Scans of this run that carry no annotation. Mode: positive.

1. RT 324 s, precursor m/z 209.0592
main peaks, above 10% of base peak:
84.9597 / 209.0598 / 135.0231 / 125.9862 / 173.0389 / 143.9967 / 153.0338 / 102.9702 / 123.0233
other peaks, below 10%:
117.9594 / 161.0390 / 125.9535 / 191.0487 / 133.0078 / 120.9809 / 162.0073 / 126.9894 / 167.0124 / 147.0237 / 145.0097 / 149.0390 / 126.9718

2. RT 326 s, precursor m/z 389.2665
main peaks, above 10% of base peak:
389.2720 / 353.2463 / 371.2578 / 335.2362 / 195.1380 / 173.1325 / 175.1122 / 135.1167 / 163.1116 / 177.1273 / 99.0438 / 133.1009 / 247.1685 / 95.0855 / 109.1011 / 149.1321 / 119.0856 / 121.1014 / 159.1169 / 193.1216 / 317.2271 / 207.1386

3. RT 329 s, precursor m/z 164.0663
main peaks, above 10% of base peak:
100.0242 / 118.0349 / 82.0137 / 115.0866 / 123.0402
other peaks, below 10%:
149.0121 / 105.0335 / 121.9579 / 141.0507 / 123.9546 / 131.0015 / 132.0491 / 107.0489 / 140.0297 / 135.0805 / 106.0367 / 101.0254 / 118.0863 / 56.9651 / 139.9684

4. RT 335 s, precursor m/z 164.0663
main peaks, above 10% of base peak:
100.0242 / 118.0348 / 115.0865 / 82.0137 / 123.0401 / 149.0121
other peaks, below 10%:
105.0334 / 141.0509 / 121.9577 / 131.0015 / 132.0492 / 123.9547 / 116.0899 / 56.9652 / 106.0367 / 107.0491 / 139.9685

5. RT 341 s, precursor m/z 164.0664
main peaks, above 10% of base peak:
100.0243 / 118.0349 / 82.0138 / 115.0866 / 123.0402 / 149.0121
other peaks, below 10%:
105.0335 / 141.0507 / 121.9580 / 131.0016 / 132.0495 / 123.9547 / 56.9650 / 139.9684 / 106.0369

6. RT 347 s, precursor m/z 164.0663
main peaks, above 10% of base peak:
100.0243 / 118.0349 / 82.0137 / 115.0865 / 123.0402
other peaks, below 10%:
149.0121 / 105.0334 / 141.0507 / 121.9576 / 131.0017 / 132.0492 / 123.9546 / 106.0368 / 56.9651 / 140.0297

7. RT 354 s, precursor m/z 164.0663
main peaks, above 10% of base peak:
100.0242 / 118.0348 / 82.0137 / 115.0865 / 123.0401 / 149.0121
other peaks, below 10%:
105.0335 / 141.0508 / 121.9578 / 131.0016 / 123.9547 / 132.0491 / 56.9651 / 106.0367

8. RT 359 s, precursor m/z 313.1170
main peaks, above 10% of base peak:
226.2528 / 217.0494 / 199.0387 / 84.9596 / 235.0593
other peaks, below 10%:
240.0646 / 272.2579 / 268.2642 / 189.0541 / 171.0447 / 267.1732 / 236.9373 / 95.0856 / 185.0964 / 296.2939 / 97.1011 / 292.7496

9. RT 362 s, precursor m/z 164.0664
main peaks, above 10% of base peak:
100.0243 / 118.0349 / 82.0138 / 115.0866 / 123.0402
other peaks, below 10%:
149.0121 / 105.0335 / 141.0506 / 121.9579 / 131.0013 / 123.9549 / 132.0491 / 56.9651 / 101.0254 / 107.0857 / 118.0861 / 106.0368

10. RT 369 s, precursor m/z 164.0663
main peaks, above 10% of base peak:
100.0243 / 118.0348 / 115.0866 / 82.0137 / 149.0121 / 123.0401
other peaks, below 10%:
141.0507 / 105.0334 / 132.0494 / 131.0016 / 121.9578 / 123.9547 / 56.9651 / 116.0900 / 106.0367 / 101.0254 / 118.0858 / 58.9983

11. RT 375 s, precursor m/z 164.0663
main peaks, above 10% of base peak:
100.0242 / 118.0348 / 82.0137 / 115.0866 / 123.0402
other peaks, below 10%:
149.0122 / 141.0508 / 105.0334 / 121.9577 / 131.0016 / 123.9547 / 132.0495 / 56.9651 / 101.0252

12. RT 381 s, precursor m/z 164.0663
main peaks, above 10% of base peak:
100.0243 / 118.0349 / 82.0138 / 115.0866 / 123.0402
other peaks, below 10%:
149.0121 / 105.0335 / 141.0508 / 132.0494 / 121.9579 / 131.0016 / 123.9549 / 101.0253 / 56.9651 / 106.0368 / 116.0899

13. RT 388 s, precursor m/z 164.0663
main peaks, above 10% of base peak:
100.0243 / 118.0349 / 82.0138 / 115.0866 / 123.0402 / 149.0121
other peaks, below 10%:
141.0508 / 105.0335 / 121.9578 / 131.0016 / 123.9549 / 132.0494 / 56.9651 / 101.0253 / 106.0367

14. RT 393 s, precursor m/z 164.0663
main peaks, above 10% of base peak:
100.0243 / 118.0349 / 82.0138 / 123.0402 / 115.0866
other peaks, below 10%:
149.0121 / 105.0334 / 141.0508 / 121.9578 / 123.9547 / 131.0018 / 132.0490 / 101.0253 / 106.0367 / 116.0900

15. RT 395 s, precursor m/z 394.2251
main peaks, above 10% of base peak:
371.2103 / 353.1992 / 245.1060 / 227.0954 / 243.0899 / 257.1049 / 261.1006 / 275.1166
other peaks, below 10%:
335.1890 / 203.0594 / 353.1599 / 394.2238 / 185.0486 / 347.2124 / 331.0197 / 377.9044 / 90.1085

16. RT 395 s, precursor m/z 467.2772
main peaks, above 10% of base peak:
371.2108 / 353.1992 / 227.0952 / 243.0904 / 257.1058 / 245.1056 / 261.1005 / 394.2285
other peaks, below 10%:
275.1171 / 385.1747 / 395.2921 / 335.1862 / 93.9613 / 88.0397 / 100.0588 / 354.2770 / 74.9134 / 337.2324

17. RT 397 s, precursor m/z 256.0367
main peaks, above 10% of base peak:
171.0213 / 113.0708 / 187.0164 / 215.0116 / 189.0318 / 233.0216 / 209.0532 / 205.0268 / 170.0246 / 214.9748
other peaks, below 10%:
191.0431 / 173.0011 / 212.0478 / 188.0355 / 232.9855 / 79.8822 / 71.0855 / 58.0259

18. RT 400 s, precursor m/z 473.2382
main peaks, above 10% of base peak:
80.9478 / 437.2633
other peaks, below 10%:
415.2811 / 449.2578

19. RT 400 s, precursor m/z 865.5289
main peaks, above 10% of base peak:
80.9478 / 473.3230 / 437.2632 / 473.2408
other peaks, below 10%:
415.2802 / 527.2867

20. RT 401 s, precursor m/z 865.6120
main peaks, above 10% of base peak:
473.3228 / 80.9478 / 437.2619 / 82.9449 / 474.3247 / 435.2483
other peaks, below 10%:
473.2482 / 436.2513 / 413.2643 / 414.2693 / 357.2745 / 332.2379 / 300.6701 / 390.1431 / 313.1239 / 349.1147 / 106.9401

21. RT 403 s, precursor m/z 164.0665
main peaks, above 10% of base peak:
100.0243 / 118.0348 / 115.0865 / 82.0137 / 123.0402 / 149.0120
other peaks, below 10%:
105.0334 / 141.0507 / 132.0491 / 131.0016 / 121.9577 / 123.9547 / 56.9651 / 116.0898

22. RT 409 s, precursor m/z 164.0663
main peaks, above 10% of base peak:
100.0243 / 118.0349 / 82.0137 / 115.0866 / 123.0403
other peaks, below 10%:
149.0122 / 105.0334 / 141.0509 / 121.9578 / 131.0018 / 132.0496 / 123.9549 / 106.0369 / 58.9983

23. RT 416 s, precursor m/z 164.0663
main peaks, above 10% of base peak:
100.0242 / 118.0349 / 82.0138 / 123.0402 / 115.0866
other peaks, below 10%:
141.0506 / 105.0334 / 149.0120 / 121.9577 / 123.9545 / 131.0015 / 132.0493 / 101.0253 / 140.9723 / 106.0368

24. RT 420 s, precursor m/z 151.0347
main peaks, above 10% of base peak:
111.0201 / 119.0634 / 88.0042 / 97.0095 / 108.0562 / 113.0708 / 87.0041 / 128.0193 / 115.9640 / 100.0243 / 138.9803 / 113.9639 / 133.9747 / 96.0202 / 110.0199
other peaks, below 10%:
119.0364 / 78.9991 / 99.0135 / 131.9741 / 120.0252 / 105.0257 / 110.0587

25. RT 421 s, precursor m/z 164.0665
main peaks, above 10% of base peak:
100.0243 / 118.0349 / 82.0138 / 115.0866 / 123.0402
other peaks, below 10%:
105.0335 / 149.0122 / 141.0508 / 121.9578 / 131.0014 / 132.0491

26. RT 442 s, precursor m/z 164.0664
main peaks, above 10% of base peak:
100.0243 / 118.0349 / 123.0402 / 82.0138 / 105.0334 / 115.0866
other peaks, below 10%:
141.0509 / 149.0123 / 131.0014 / 121.9577 / 132.0492 / 106.0370 / 118.0860 / 123.9547 / 81.0700

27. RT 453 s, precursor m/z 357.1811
main peaks, above 10% of base peak:
113.0709 / 251.8669 / 269.8756 / 137.0683 / 310.8984 / 315.1968 / 284.7882 / 238.8767 / 213.9944 / 50.0792 / 60.9817

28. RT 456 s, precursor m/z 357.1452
main peaks, above 10% of base peak:
113.0706 / 251.8657 / 269.8758 / 310.9019 / 161.9686 / 302.9381 / 137.0690 / 114.0740 / 90.9769

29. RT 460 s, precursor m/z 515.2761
main peaks, above 10% of base peak:
415.2137 / 469.2457 / 433.2243 / 413.1985 / 451.2368 / 359.1879 / 357.1727 / 474.2512 / 203.0216 / 369.2082
other peaks, below 10%:
456.2403 / 341.1778 / 339.1612 / 411.1822 / 399.1819 / 387.2198 / 377.2000 / 215.0131 / 148.9749 / 80.1009

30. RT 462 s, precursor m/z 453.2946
main peaks, above 10% of base peak:
453.2959 / 371.1622 / 353.2440 / 393.2361 / 394.2406
other peaks, below 10%:
316.9766 / 133.0858 / 63.9654

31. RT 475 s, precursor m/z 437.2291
main peaks, above 10% of base peak:
271.0836 / 215.0573 / 373.1877 / 289.0936 / 189.0053 / 299.1161 / 203.0211 / 297.0983 / 257.0685 / 284.0903
other peaks, below 10%:
312.1107 / 396.2051 / 372.1918 / 285.0999 / 243.0521 / 173.0107 / 185.0108 / 201.0423 / 355.1812 / 174.9902 / 170.9946 / 187.0259

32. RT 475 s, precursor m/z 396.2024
main peaks, above 10% of base peak:
355.1525 / 291.1255 / 309.1363 / 142.9386 / 175.0064
other peaks, below 10%:
191.0007 / 327.1483 / 179.0009 / 308.8988 / 193.0162 / 215.0577 / 349.4323 / 90.9812 / 138.9387 / 51.9849

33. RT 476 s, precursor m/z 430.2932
main peaks, above 10% of base peak:
430.2921 / 412.2843 / 86.0964 / 96.0809 / 158.9639 / 90.9765 / 311.2940 / 69.0700 / 205.0861 / 273.1479
other peaks, below 10%:
261.1470 / 342.2056 / 356.2232 / 114.0913 / 57.0702 / 380.2560 / 83.0339 / 73.9209

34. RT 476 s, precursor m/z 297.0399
main peaks, above 10% of base peak:
215.0112 / 113.0709 / 233.0219 / 171.0214 / 228.0195 / 187.0163 / 189.0321 / 201.0720 / 274.0248 / 256.0380 / 205.0272
other peaks, below 10%:
212.0471 / 230.0350 / 256.2631 / 229.0272 / 186.0085 / 233.8995 / 202.0040 / 251.0344 / 228.0419 / 256.0142 / 233.0455

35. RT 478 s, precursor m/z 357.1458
main peaks, above 10% of base peak:
113.0709 / 357.1472 / 315.2288 / 310.8997 / 292.9115 / 304.9521 / 309.9015 / 251.8662 / 328.9649 / 85.9765 / 243.9122 / 289.9588 / 51.0616 / 87.1001

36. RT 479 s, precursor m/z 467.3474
main peaks, above 10% of base peak:
425.2136 / 357.1471 / 426.2181 / 365.1943 / 367.2596 / 358.1508 / 385.1772 / 281.1368
other peaks, below 10%:
88.0596 / 222.9055 / 206.8334 / 177.2145 / 55.0465

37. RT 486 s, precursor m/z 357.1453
main peaks, above 10% of base peak:
113.0708 / 357.1468 / 310.8995 / 292.9135 / 80.9475 / 239.8538 / 286.9433 / 76.9467

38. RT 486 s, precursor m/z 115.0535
main peaks, above 10% of base peak:
58.0654 / 87.0916 / 56.0498

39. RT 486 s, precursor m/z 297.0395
main peaks, above 10% of base peak:
215.0111 / 113.0709 / 171.0214 / 233.0217 / 187.0163 / 189.0322 / 228.0199 / 274.0247 / 256.0380
other peaks, below 10%:
205.0264 / 201.0723 / 212.0481 / 229.0270 / 230.0352 / 85.0761 / 256.2625 / 251.0350 / 80.9478 / 228.0418 / 170.0255 / 99.0554 / 186.0094

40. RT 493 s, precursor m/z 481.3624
main peaks, above 10% of base peak:
481.3647 / 381.2776 / 329.2454
other peaks, below 10%:
425.7020 / 62.0769 / 224.0621 / 149.8615 / 55.9880 / 88.9287

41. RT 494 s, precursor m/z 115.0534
main peaks, above 10% of base peak:
58.0654 / 87.0916 / 56.0498

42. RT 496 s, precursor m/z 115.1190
main peaks, above 10% of base peak:
58.0654 / 87.0916 / 56.0498

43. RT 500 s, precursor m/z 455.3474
main peaks, above 10% of base peak:
455.3492 / 155.0104 / 98.9842
other peaks, below 10%:
357.1464 / 173.0211 / 229.0484 / 83.0857 / 294.9232 / 210.2187 / 218.9226 / 152.9479 / 62.8925 / 67.9076

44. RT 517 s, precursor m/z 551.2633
main peaks, above 10% of base peak:
551.2637 / 523.2701
other peaks, below 10%:
434.9568 / 146.9920 / 198.8297 / 276.7184 / 114.0926 / 59.0406 / 86.9912

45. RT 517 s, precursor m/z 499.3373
main peaks, above 10% of base peak:
499.3344 / 158.9640 / 90.9769 / 226.9512 / 407.1901
other peaks, below 10%:
198.9742 / 360.7913 / 460.2234 / 212.2425 / 121.1034 / 367.8537 / 401.3034 / 50.0788 / 129.9034

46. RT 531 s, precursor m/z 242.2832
main peaks, above 10% of base peak:
242.2839 / 202.1086 / 161.0823 / 220.1194 / 179.0925
other peaks, below 10%:
200.0927 / 106.9501 / 197.9032 / 159.0667 / 160.0733 / 219.8532 / 79.8965 / 58.9736

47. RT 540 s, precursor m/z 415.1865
main peaks, above 10% of base peak:
116.0528 / 172.1155 / 57.0702
other peaks, below 10%:
59.9906 / 415.1883 / 318.7758 / 165.1379 / 76.0404 / 128.1352 / 108.0981 / 118.9489

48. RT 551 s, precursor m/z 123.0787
main peaks, above 10% of base peak:
82.0525
other peaks, below 10%:
123.0798 / 81.0447 / 95.0605 / 54.0342 / 83.0603

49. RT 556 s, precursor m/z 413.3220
main peaks, above 10% of base peak:
413.3237 / 371.1623 / 372.1670
other peaks, below 10%:
373.1600 / 210.8681 / 279.9142 / 72.8931

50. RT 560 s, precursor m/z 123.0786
main peaks, above 10% of base peak:
82.0525
other peaks, below 10%:
123.0789 / 81.0447 / 95.0605 / 54.0342 / 83.0604

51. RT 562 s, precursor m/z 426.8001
main peaks, above 10% of base peak:
90.9767
other peaks, below 10%:
190.9024

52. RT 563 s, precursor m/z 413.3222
main peaks, above 10% of base peak:
413.3241 / 371.1626 / 372.1668
other peaks, below 10%:
107.9666 / 271.8453 / 58.0616

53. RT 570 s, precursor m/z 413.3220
main peaks, above 10% of base peak:
413.3239 / 371.1646 / 372.1648
other peaks, below 10%:
107.9670 / 111.1160 / 286.3390 / 201.9316

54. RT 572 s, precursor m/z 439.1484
main peaks, above 10% of base peak:
371.1628 / 357.1480
other peaks, below 10%:
315.0907

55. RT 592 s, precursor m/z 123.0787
main peaks, above 10% of base peak:
82.0525
other peaks, below 10%:
81.0447 / 123.0789 / 89.0305 / 88.0756

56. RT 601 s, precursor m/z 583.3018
main peaks, above 10% of base peak:
142.9386 / 226.9515 / 158.9643 / 90.9766 / 106.9506
other peaks, below 10%:
174.9381 / 242.9248 / 508.5988 / 204.0219 / 92.9834 / 107.9677

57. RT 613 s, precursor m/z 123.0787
main peaks, above 10% of base peak:
82.0525
other peaks, below 10%:
123.0800 / 81.0447 / 95.0603 / 54.0341 / 83.0604 / 83.0555

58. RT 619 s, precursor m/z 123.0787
main peaks, above 10% of base peak:
82.0525
other peaks, below 10%:
123.0804 / 81.0447 / 95.0604 / 54.0342

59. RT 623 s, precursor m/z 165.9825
main peaks, above 10% of base peak:
142.9669 / 124.0869 / 165.9832
other peaks, below 10%:
124.0748 / 83.0239 / 122.0711 / 83.0603 / 123.0665 / 83.9299 / 125.0824 / 124.9558 / 124.0507 / 138.1026 / 101.9404 / 148.0878 / 123.0922 / 135.8469

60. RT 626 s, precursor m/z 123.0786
main peaks, above 10% of base peak:
82.0525
other peaks, below 10%:
81.0447 / 123.0788 / 95.0603 / 54.0342 / 83.0604

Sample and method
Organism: Mandrillus sphinx
Acquired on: Q Exactive
Preparation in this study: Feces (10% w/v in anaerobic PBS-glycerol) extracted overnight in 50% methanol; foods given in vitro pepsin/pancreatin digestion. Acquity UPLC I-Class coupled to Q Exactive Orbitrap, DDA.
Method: LC-MS/MS, Q Exactive, DDA
Extract: 50% methanol
Material: feces
Data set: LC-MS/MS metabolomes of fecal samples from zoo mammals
